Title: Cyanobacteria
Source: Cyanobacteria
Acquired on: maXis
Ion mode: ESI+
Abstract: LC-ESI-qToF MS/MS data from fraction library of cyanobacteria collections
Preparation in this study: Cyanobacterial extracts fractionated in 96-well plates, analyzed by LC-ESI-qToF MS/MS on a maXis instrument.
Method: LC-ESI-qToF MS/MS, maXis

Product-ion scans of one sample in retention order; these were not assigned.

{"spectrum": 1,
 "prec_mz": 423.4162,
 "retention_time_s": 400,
 "mz": [141.1461,150.0288,281.0819,288.9201,307.1881,315.1755,385.1834,420.2744,420.7577,421.2370],
 "RelativeIntensity": [57,55,55,100,83,60,72,62,61,80]}

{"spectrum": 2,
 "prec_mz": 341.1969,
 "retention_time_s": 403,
 "mz": [184.0751,237.1853,261.1446,290.1718,295.9115,299.1999,302.1521,306.2523,324.1729,339.3475],
 "RelativeIntensity": [71,89,84,73,76,74,83,83,100,99]}

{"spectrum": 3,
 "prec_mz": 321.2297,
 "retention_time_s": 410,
 "mz": [133.9816,145.0811,158.1049,220.1038,229.1911,262.8745,266.1561,275.1993,319.1350,319.2324],
 "RelativeIntensity": [44,55,45,53,47,44,57,48,100,45]}

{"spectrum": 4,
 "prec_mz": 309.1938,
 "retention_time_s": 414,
 "mz": [169.0112,175.0320,184.8704,221.1596,247.1507,267.1219,277.2163,307.1386],
 "RelativeIntensity": [51,52,56,51,52,41,43,100]}

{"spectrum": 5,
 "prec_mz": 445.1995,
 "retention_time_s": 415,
 "mz": [106.0741,275.1131,282.1849,325.1171,340.1417,341.1489,359.1332,426.8176,443.2882,443.3295],
 "RelativeIntensity": [12,11,12,13,100,50,13,16,11,18]}

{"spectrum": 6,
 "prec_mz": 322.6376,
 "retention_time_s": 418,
 "mz": [105.0698,106.0726,141.0474,147.0947,159.0583,166.0546,180.0672,197.0943,198.0969,225.1295],
 "RelativeIntensity": [38,26,48,28,33,25,100,31,27,28]}

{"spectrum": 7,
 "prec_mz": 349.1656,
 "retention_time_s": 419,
 "mz": [265.1908,272.3218,275.1862,295.1469,300.0971,317.8535,337.3911,347.1348,347.1890,347.2253],
 "RelativeIntensity": [51,56,61,54,61,57,74,100,58,67]}

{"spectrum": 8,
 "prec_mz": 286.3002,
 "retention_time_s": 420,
 "mz": [94.0916,112.0485,148.9568,177.1635,189.0501,220.9457,268.3030,269.2992,284.2928,284.3317],
 "RelativeIntensity": [7,7,6,8,7,7,7,7,9,100]}

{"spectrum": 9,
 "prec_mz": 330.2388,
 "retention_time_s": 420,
 "mz": [117.0683,131.0867,157.1012,159.1168,166.0780,171.1175,183.1158,199.1180,209.1309,241.1906],
 "RelativeIntensity": [85,62,61,100,62,77,61,83,63,79]}

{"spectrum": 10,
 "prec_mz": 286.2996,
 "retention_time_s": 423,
 "mz": [135.0510,217.2097,220.9339,220.9650,236.7519,244.9321,268.2996,271.9380,284.2921,284.3314],
 "RelativeIntensity": [10,10,11,11,11,10,21,11,10,100]}

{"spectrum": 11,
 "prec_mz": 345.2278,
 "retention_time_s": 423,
 "mz": [113.0745,144.0841,167.1439,196.1081,197.1097,227.2084,240.2275,287.2254,327.2083,342.9885],
 "RelativeIntensity": [43,46,60,42,36,47,49,37,100,42]}

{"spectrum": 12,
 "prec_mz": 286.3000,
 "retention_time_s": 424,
 "mz": [105.0746,149.1340,202.0149,220.9316,227.1154,242.0939,265.1165,267.1617,284.1612,284.3283],
 "RelativeIntensity": [10,11,17,13,11,11,11,13,13,100]}
